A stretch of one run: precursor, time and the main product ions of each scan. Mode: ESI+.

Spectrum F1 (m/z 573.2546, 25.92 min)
(100.0491) 28
(145.0424) 38
(259.1149) 36
(271.1140) 30
(343.1369) 317
(344.1399) 58
(485.1844) 33
(501.2339) 172
(502.2343) 47
(573.2532) 999

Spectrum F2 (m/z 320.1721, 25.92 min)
(100.0142) 112
(100.0487) 999
(101.1161) 163
(107.0811) 174
(123.0511) 187
(133.0984) 515
(176.9404) 181
(193.0979) 125
(202.9112) 360
(220.9221) 348

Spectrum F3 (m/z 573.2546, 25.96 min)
(197.0732) 24
(253.1077) 47
(271.1082) 24
(307.1116) 30
(343.1377) 372
(344.1408) 31
(369.1483) 34
(485.1946) 25
(501.2365) 137
(573.2524) 999

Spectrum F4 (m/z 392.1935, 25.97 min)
(100.0458) 999
(101.0479) 177
(123.0460) 308
(125.0631) 98
(172.8923) 118
(178.9959) 76
(239.0009) 80
(276.8362) 210
(281.8850) 270
(281.9320) 139

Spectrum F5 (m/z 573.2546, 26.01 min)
(133.0885) 18
(255.0885) 22
(271.1160) 51
(343.1358) 292
(344.1446) 103
(501.2264) 131
(501.2911) 25
(502.1769) 21
(502.2343) 23
(573.2534) 999

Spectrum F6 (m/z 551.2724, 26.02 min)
(100.0472) 619
(103.0514) 167
(103.0697) 165
(183.1150) 235
(211.0697) 106
(267.1264) 165
(392.7544) 999
(406.2054) 257
(429.9024) 89
(436.2327) 307

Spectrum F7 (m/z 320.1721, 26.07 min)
(100.0438) 168
(144.9585) 137
(168.9060) 90
(197.9604) 95
(202.9155) 156
(251.1119) 222
(317.1299) 999
(317.2578) 82
(317.3257) 293
(317.3661) 115

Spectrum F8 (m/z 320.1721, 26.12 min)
(100.0472) 714
(114.9426) 517
(135.0476) 183
(142.9407) 141
(151.0730) 135
(159.0780) 210
(202.9085) 999
(206.9301) 101
(244.0768) 148
(258.8433) 86

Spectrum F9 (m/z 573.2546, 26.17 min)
(133.0861) 37
(195.1142) 46
(271.1156) 64
(325.1134) 45
(343.1366) 300
(344.1408) 50
(485.1762) 37
(501.2329) 111
(502.2425) 74
(573.2546) 999

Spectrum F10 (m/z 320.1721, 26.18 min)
(100.0487) 999
(119.0825) 74
(125.0549) 112
(130.0661) 128
(163.9131) 80
(177.0847) 151
(177.1859) 29
(184.8973) 80
(202.9132) 58
(283.1744) 32

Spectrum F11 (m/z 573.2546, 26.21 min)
(100.0521) 35
(253.1053) 62
(269.1207) 21
(271.1121) 99
(343.1330) 386
(344.1453) 57
(501.2383) 192
(502.2284) 69
(515.2081) 23
(573.2521) 999

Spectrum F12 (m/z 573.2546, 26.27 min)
(124.0454) 38
(253.0975) 60
(271.1067) 43
(325.1348) 85
(326.1395) 38
(343.1367) 281
(344.1418) 118
(501.2382) 79
(502.2307) 75
(573.2554) 999

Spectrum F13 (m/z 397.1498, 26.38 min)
(172.0714) 999
(184.8942) 799
(186.9081) 270
(215.1330) 368
(215.1959) 79
(218.9395) 148
(257.1470) 68
(264.8736) 328
(282.7605) 90
(325.1220) 123

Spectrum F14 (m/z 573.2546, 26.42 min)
(140.0700) 28
(271.1118) 65
(325.1212) 29
(326.1296) 29
(343.1342) 449
(406.0998) 21
(429.2049) 22
(501.2300) 178
(502.2340) 31
(573.2503) 999

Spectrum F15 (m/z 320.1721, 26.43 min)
(100.0453) 999
(100.9279) 113
(101.0490) 252
(130.9971) 119
(156.9176) 103
(158.9244) 177
(182.9228) 117
(184.8953) 143
(202.9132) 333
(223.9502) 112

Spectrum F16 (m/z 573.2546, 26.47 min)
(271.1163) 24
(281.1007) 19
(286.9478) 43
(325.1178) 24
(343.1356) 284
(344.1410) 42
(485.2090) 35
(501.2329) 132
(502.2338) 87
(573.2543) 999

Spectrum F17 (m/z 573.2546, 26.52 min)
(178.0928) 31
(253.0971) 36
(284.0595) 24
(343.1338) 264
(344.1356) 82
(377.7525) 22
(485.1889) 38
(501.2298) 218
(502.2278) 61
(573.2554) 999

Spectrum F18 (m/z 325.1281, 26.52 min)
(112.9665) 90
(116.9814) 182
(119.0576) 115
(151.0855) 443
(155.0850) 454
(163.1428) 999
(178.8831) 308
(202.9012) 126
(204.8995) 367
(244.8663) 119

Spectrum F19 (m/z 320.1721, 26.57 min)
(100.0482) 999
(100.9947) 116
(125.0597) 869
(136.9790) 175
(137.0043) 109
(184.9240) 155
(189.9139) 130
(202.9049) 165
(215.8378) 113
(220.9212) 129

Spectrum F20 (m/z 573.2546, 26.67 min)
(253.1011) 36
(271.1141) 76
(289.1318) 64
(343.1333) 417
(344.1429) 83
(345.1470) 43
(450.1560) 44
(485.2040) 33
(501.2318) 299
(573.2508) 999

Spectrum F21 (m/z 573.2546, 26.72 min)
(253.0904) 20
(267.1508) 31
(271.1299) 21
(343.1360) 311
(344.1339) 60
(345.1426) 43
(501.2320) 187
(502.2361) 40
(504.2418) 22
(573.2533) 999

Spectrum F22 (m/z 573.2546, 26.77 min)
(271.1170) 43
(325.1269) 47
(333.1409) 24
(343.1383) 402
(344.1438) 74
(501.2299) 123
(502.2303) 42
(518.2098) 22
(530.2367) 20
(573.2510) 999

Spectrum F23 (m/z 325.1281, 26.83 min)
(126.0527) 580
(140.0661) 231
(152.8752) 259
(179.0284) 211
(179.0920) 579
(186.9118) 355
(193.0977) 233
(194.8775) 999
(221.9981) 345
(222.8716) 225

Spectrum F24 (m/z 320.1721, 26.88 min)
(100.0476) 999
(101.0421) 361
(118.0912) 275
(122.9493) 221
(125.0621) 132
(181.9811) 229
(186.9161) 358
(198.9277) 152
(202.9125) 865
(234.0979) 283

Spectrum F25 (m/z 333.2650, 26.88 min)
(103.0546) 304
(105.0680) 856
(107.0877) 782
(109.1003) 999
(117.0720) 290
(121.0983) 847
(128.0644) 485
(136.0840) 239
(146.1026) 423
(180.0849) 351

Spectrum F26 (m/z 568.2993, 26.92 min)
(100.0476) 999
(101.0539) 50
(113.0608) 60
(143.0669) 34
(221.9975) 41
(249.1189) 35
(351.1739) 57
(396.0861) 48
(514.1652) 107
(516.1898) 162

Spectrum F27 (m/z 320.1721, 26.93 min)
(100.0454) 999
(103.9526) 174
(105.0663) 155
(140.9573) 135
(142.0715) 280
(153.0729) 81
(184.8927) 223
(217.0130) 106
(220.9094) 85
(224.1131) 258

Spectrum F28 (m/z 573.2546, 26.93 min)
(181.0818) 36
(208.0019) 49
(271.1151) 45
(325.1295) 32
(343.1368) 241
(344.1426) 62
(501.2234) 218
(502.2450) 33
(520.1750) 45
(573.2524) 999

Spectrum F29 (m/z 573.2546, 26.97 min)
(108.0872) 25
(253.0978) 22
(343.1395) 334
(344.1445) 55
(386.0888) 18
(413.1708) 35
(418.0618) 18
(498.1627) 26
(501.2320) 131
(573.2508) 999

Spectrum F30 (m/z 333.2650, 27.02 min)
(105.0707) 364
(107.0845) 999
(109.1002) 314
(110.1028) 224
(111.0792) 407
(118.9950) 266
(119.0862) 624
(121.1026) 623
(137.0989) 455
(145.0965) 295

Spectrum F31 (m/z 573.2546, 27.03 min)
(271.1143) 71
(325.1233) 32
(337.2146) 26
(343.1360) 208
(344.1352) 26
(345.1366) 27
(359.1649) 32
(405.1802) 26
(501.2353) 102
(573.2557) 999

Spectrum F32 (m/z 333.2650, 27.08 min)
(105.0684) 492
(107.0849) 678
(109.0653) 353
(109.1009) 999
(110.1059) 341
(119.0858) 361
(121.1006) 477
(122.1034) 271
(145.0963) 277
(159.1203) 243

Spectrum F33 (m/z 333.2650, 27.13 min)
(105.0718) 284
(106.0712) 182
(107.0865) 634
(109.1026) 999
(111.0798) 122
(117.0701) 151
(119.0857) 277
(125.0910) 125
(131.0813) 303
(145.1066) 268

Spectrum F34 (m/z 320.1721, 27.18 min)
(100.0464) 999
(101.0555) 308
(125.0641) 261
(140.9132) 253
(144.0905) 170
(152.8939) 174
(164.0999) 293
(185.9252) 139
(186.9129) 157
(202.9023) 192

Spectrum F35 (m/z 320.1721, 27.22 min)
(100.0484) 999
(119.0845) 177
(120.9700) 465
(125.0593) 340
(136.9127) 528
(136.9445) 127
(161.1299) 406
(199.0002) 106
(212.8994) 267
(235.1048) 216

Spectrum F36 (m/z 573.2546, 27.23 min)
(197.0761) 31
(343.1321) 472
(344.1498) 72
(444.1479) 37
(458.1990) 26
(475.2142) 33
(486.1900) 28
(501.2265) 183
(502.2263) 79
(573.2553) 999

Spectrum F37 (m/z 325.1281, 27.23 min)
(103.9850) 245
(115.0565) 903
(126.0440) 265
(132.9022) 239
(132.9362) 222
(134.8702) 193
(189.0861) 190
(201.1101) 709
(220.9134) 999
(250.0775) 272

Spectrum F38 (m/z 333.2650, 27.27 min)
(105.0736) 600
(107.0860) 950
(109.0998) 999
(121.1004) 428
(131.0824) 191
(132.0862) 195
(134.1066) 175
(137.1359) 214
(155.0771) 155
(194.9772) 176

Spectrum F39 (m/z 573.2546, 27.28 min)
(113.0727) 49
(253.0983) 30
(271.1179) 38
(343.1351) 393
(344.1363) 81
(345.1359) 40
(485.2066) 81
(501.2352) 143
(502.2749) 32
(573.2529) 999

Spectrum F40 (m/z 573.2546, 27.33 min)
(153.0546) 28
(211.0822) 57
(253.0972) 23
(289.1262) 43
(325.1235) 21
(343.1402) 328
(344.1420) 78
(344.2028) 19
(501.2288) 139
(573.2530) 999

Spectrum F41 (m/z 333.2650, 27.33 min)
(105.0697) 457
(107.0878) 983
(109.0604) 310
(109.0972) 999
(119.0857) 650
(121.1006) 515
(135.0782) 835
(135.1182) 354
(146.1019) 363
(188.9160) 324

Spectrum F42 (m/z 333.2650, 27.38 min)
(105.0700) 734
(107.0881) 999
(109.0952) 311
(111.0783) 360
(117.0694) 773
(121.0614) 611
(130.0737) 779
(135.1077) 268
(211.1535) 464
(256.8308) 276

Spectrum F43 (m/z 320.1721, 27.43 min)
(100.0470) 999
(101.0482) 270
(128.9397) 240
(137.0692) 271
(157.8989) 241
(184.9000) 751
(198.8481) 215
(199.1399) 278
(202.9071) 450
(220.9252) 308

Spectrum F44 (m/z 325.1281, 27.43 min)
(105.0730) 520
(111.0537) 92
(112.9891) 361
(135.0520) 240
(145.0955) 101
(194.8686) 999
(202.9097) 273
(204.8758) 137
(220.9253) 371
(221.8118) 305

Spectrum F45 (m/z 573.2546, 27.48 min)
(137.0574) 54
(203.1033) 77
(343.1425) 305
(344.1408) 80
(356.9009) 31
(401.1898) 33
(414.1379) 42
(501.2352) 271
(502.2352) 85
(573.2534) 999

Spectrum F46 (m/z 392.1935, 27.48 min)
(100.0448) 999
(109.0627) 294
(169.0543) 193
(190.0500) 146
(232.9124) 168
(234.8776) 146
(260.1207) 248
(271.8943) 352
(275.1706) 525
(292.8441) 246

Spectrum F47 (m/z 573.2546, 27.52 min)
(130.0493) 24
(271.1228) 48
(298.1557) 25
(307.8797) 26
(343.1360) 264
(370.3960) 30
(485.2113) 32
(501.2274) 75
(502.2434) 74
(573.2515) 999

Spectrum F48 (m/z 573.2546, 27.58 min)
(134.0846) 37
(245.1014) 20
(271.1108) 28
(343.1336) 262
(344.1412) 30
(413.1888) 32
(457.2149) 17
(501.2251) 113
(502.2481) 40
(573.2542) 999

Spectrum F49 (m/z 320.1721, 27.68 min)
(100.0488) 999
(101.0546) 165
(112.1145) 110
(114.9452) 178
(125.9453) 159
(127.0372) 204
(128.8707) 145
(130.9597) 187
(186.9357) 144
(202.9087) 398

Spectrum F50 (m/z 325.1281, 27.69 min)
(107.0822) 360
(123.0066) 407
(150.9116) 204
(169.0993) 89
(169.1281) 82
(200.9324) 121
(214.8620) 139
(262.8432) 102
(295.2561) 999
(295.3410) 70

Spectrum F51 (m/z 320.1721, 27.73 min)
(100.0462) 999
(100.0930) 172
(111.0419) 605
(125.0583) 420
(143.0257) 144
(146.8679) 279
(158.9096) 199
(160.9356) 479
(183.0696) 288
(292.1544) 270

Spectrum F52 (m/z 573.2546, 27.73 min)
(195.0794) 28
(271.1255) 90
(289.1126) 35
(298.8552) 30
(326.1390) 30
(343.1347) 293
(344.1380) 61
(501.2251) 97
(502.2360) 57
(573.2533) 999

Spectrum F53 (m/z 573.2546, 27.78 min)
(133.0845) 28
(140.0673) 43
(271.1196) 46
(343.1385) 368
(344.1356) 69
(400.1752) 27
(457.2132) 23
(501.2189) 102
(502.2328) 100
(573.2507) 999

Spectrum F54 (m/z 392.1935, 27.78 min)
(100.0502) 394
(113.0581) 393
(113.0849) 215
(136.0721) 206
(153.0423) 459
(171.1025) 999
(173.8582) 420
(216.9288) 416
(274.8409) 255
(301.1183) 582

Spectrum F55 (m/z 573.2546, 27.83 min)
(235.1231) 33
(325.1272) 82
(343.1423) 363
(344.1435) 83
(447.1905) 29
(457.2097) 34
(485.1868) 44
(501.2309) 118
(502.2313) 44
(573.2532) 999

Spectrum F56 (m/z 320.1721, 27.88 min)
(100.0489) 999
(126.0599) 221
(132.9137) 383
(147.9269) 155
(152.8954) 242
(178.0814) 150
(190.9532) 278
(202.9119) 330
(232.8816) 133
(277.0840) 250

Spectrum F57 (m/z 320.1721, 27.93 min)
(100.0487) 999
(101.0516) 100
(105.0634) 149
(123.0541) 403
(140.9603) 176
(141.0708) 262
(182.9391) 159
(202.0764) 254
(202.9042) 448
(203.0299) 272

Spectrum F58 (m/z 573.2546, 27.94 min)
(103.0389) 19
(172.1306) 22
(223.0637) 29
(271.1108) 25
(343.1340) 196
(446.3441) 25
(501.2290) 98
(502.2325) 31
(503.2169) 23
(573.2524) 999

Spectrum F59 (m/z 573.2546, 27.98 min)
(239.0503) 50
(331.1114) 23
(333.1381) 21
(334.9967) 24
(343.1364) 357
(344.1320) 107
(485.2081) 60
(501.2348) 116
(502.2411) 34
(573.2551) 999

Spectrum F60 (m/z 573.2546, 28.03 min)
(122.9612) 25
(247.0601) 21
(271.1190) 42
(325.1204) 20
(343.1363) 335
(344.1348) 30
(345.1454) 58
(501.2289) 72
(503.2090) 24
(573.2512) 999

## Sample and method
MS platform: 6530 QTOF
This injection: run type: blank
Data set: sildenafil 5 species in vitro 4 hours data.
Accession: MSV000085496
